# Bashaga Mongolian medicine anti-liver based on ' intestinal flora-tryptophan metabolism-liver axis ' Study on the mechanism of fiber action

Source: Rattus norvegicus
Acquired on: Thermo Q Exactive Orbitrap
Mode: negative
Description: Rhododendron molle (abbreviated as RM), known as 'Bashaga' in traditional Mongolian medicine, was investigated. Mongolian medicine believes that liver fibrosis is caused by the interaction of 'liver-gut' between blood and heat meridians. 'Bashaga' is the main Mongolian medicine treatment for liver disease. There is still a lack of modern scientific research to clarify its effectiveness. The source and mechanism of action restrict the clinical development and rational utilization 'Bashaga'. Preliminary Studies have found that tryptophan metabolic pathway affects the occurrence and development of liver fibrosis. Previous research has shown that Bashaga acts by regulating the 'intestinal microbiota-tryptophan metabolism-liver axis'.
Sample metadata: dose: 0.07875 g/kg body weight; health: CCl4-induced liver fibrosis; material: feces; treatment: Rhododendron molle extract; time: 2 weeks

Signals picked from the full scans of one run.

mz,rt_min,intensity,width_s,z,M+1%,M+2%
620.1502,7.50,1.5e5,9,-,-,-
618.2359,7.50,1.3e5,9,-,-,-
591.2918,7.50,1.3e5,9,-,-,-
337.2385,7.50,1.2e5,11,-,-,-
212.8841,7.50,1.1e5,30,-,-,-
584.2446,7.50,9.2e4,9,-,-,-
433.2958,7.50,8.3e4,19,-,-,-
193.8148,7.50,7.8e4,48,-,-,-
639.2217,7.50,7.7e4,9,-,-,-
626.1858,7.50,7.3e4,9,-,-,-
176.8361,7.50,5.3e4,56,-,-,-
584.1914,7.50,5.1e4,11,-,-,-
613.3791,7.50,5.1e4,19,-,-,-
159.8857,7.50,4.7e4,15,-,-,-
215.8798,7.50,4.5e4,17,-,-,-
405.1947,7.50,4.0e4,13,-,-,-
555.3534,7.50,3.2e4,13,-,-,-
379.2854,7.54,3.4e5,9,-,-,-
146.9604,7.54,2.0e5,67,-,-,-
201.8013,7.54,1.5e5,67,-,-,-
351.1849,7.54,9.6e4,9,-,-,-
373.2053,7.58,4.7e5,13,1,20,-
209.9484,7.58,2.8e5,61,-,-,-
257.8190,7.58,2.1e5,76,-,-,-
557.3201,7.58,1.4e5,6,-,-,-
363.2211,7.58,1.0e5,24,-,-,-
171.0190,7.58,9.4e4,119,-,-,-
222.8736,7.58,8.7e4,43,-,-,-
653.3736,7.58,4.7e4,17,-,-,-
494.3570,7.58,4.4e4,15,-,-,-
351.2543,7.58,4.3e4,9,-,-,-
599.3793,7.58,3.6e4,13,-,-,-
503.3386,7.61,1.5e5,13,-,-,-
222.8294,7.61,1.5e5,67,-,-,-
625.4681,7.61,1.4e5,35,1,40,-
455.2475,7.61,1.4e5,13,-,-,-
208.9358,7.61,1.3e5,50,-,-,-
159.8776,7.61,7.0e4,41,-,-,-
136.9086,7.61,6.9e4,93,-,-,-
307.8559,7.61,6.1e4,43,-,-,-
620.1724,7.61,5.8e4,19,-,-,-
511.3277,7.61,5.7e4,13,-,-,-
473.2906,7.61,5.3e4,28,-,-,-
423.2965,7.61,4.4e4,13,-,-,-
535.3277,7.61,4.3e4,22,-,-,-
112.9980,7.61,3.9e4,98,-,-,-
521.2940,7.65,4.6e5,13,1,39,-
479.3378,7.65,3.2e5,33,1,41,-
124.8900,7.65,2.7e5,46,-,-,-
224.9083,7.65,2.4e5,46,-,-,-
277.1444,7.65,2.3e5,6,-,-,-
291.1602,7.65,1.8e5,9,-,-,-
525.2887,7.65,1.1e5,13,-,-,-
402.2683,7.65,9.8e4,9,-,-,-
341.2696,7.65,8.3e4,20,-,-,-
481.2627,7.65,7.9e4,11,-,-,-
471.3473,7.65,7.2e4,9,-,-,-
239.9033,7.65,6.4e4,17,-,-,-
149.9120,7.65,5.3e4,26,-,-,-
405.2646,7.65,5.0e4,20,-,-,-
304.9142,7.65,4.4e4,39,-,-,-
491.3014,7.65,4.4e4,41,-,-,-
188.9322,7.65,4.1e4,28,-,-,-
172.8669,7.65,3.8e4,26,-,-,-
136.8710,7.65,3.7e4,13,-,-,-
477.3584,7.68,5.1e5,11,1,32,-
396.0924,7.68,4.2e5,17,-,-,-
537.2558,7.68,3.5e5,9,-,-,-
371.1527,7.68,2.8e5,9,-,-,-
398.0892,7.68,2.6e5,9,-,-,-
491.3380,7.68,2.5e5,15,1,33,-
347.2227,7.68,2.1e5,9,-,-,-
102.9474,7.68,1.7e5,106,-,-,-
502.2940,7.68,1.5e5,9,-,-,-
432.0693,7.68,1.2e5,9,-,-,-
255.2323,7.68,1.2e5,15,-,-,-
320.8863,7.68,1.0e5,54,-,-,-
144.9422,7.68,7.3e4,28,-,-,-
529.3155,7.68,7.1e4,15,-,-,-
481.2989,7.68,5.8e4,9,-,-,-
341.1957,7.68,5.4e4,15,-,-,-
478.3253,7.68,5.3e4,61,-,-,-
389.2366,7.68,4.9e4,13,-,-,-
193.9100,7.68,3.6e4,11,-,-,-
509.3484,7.68,3.0e4,17,-,-,-
333.2047,7.72,4.7e5,9,1,20,-
537.3252,7.72,3.9e5,11,1,29,-
564.3325,7.72,2.5e5,11,1,37,-
699.3803,7.72,2.1e5,13,1,35,-
411.1476,7.72,1.5e5,7,-,-,-
573.3793,7.72,1.5e5,9,-,-,-
436.0873,7.72,1.2e5,9,-,-,-
180.8987,7.72,9.7e4,89,-,-,-
567.3898,7.72,9.5e4,28,-,-,-
548.3410,7.72,7.3e4,11,-,-,-
545.3462,7.72,5.5e4,17,-,-,-
177.8439,7.72,4.6e4,33,-,-,-
337.8767,7.72,4.2e4,28,-,-,-
191.1069,7.72,4.1e4,50,-,-,-
705.4327,7.72,3.8e4,26,-,-,-
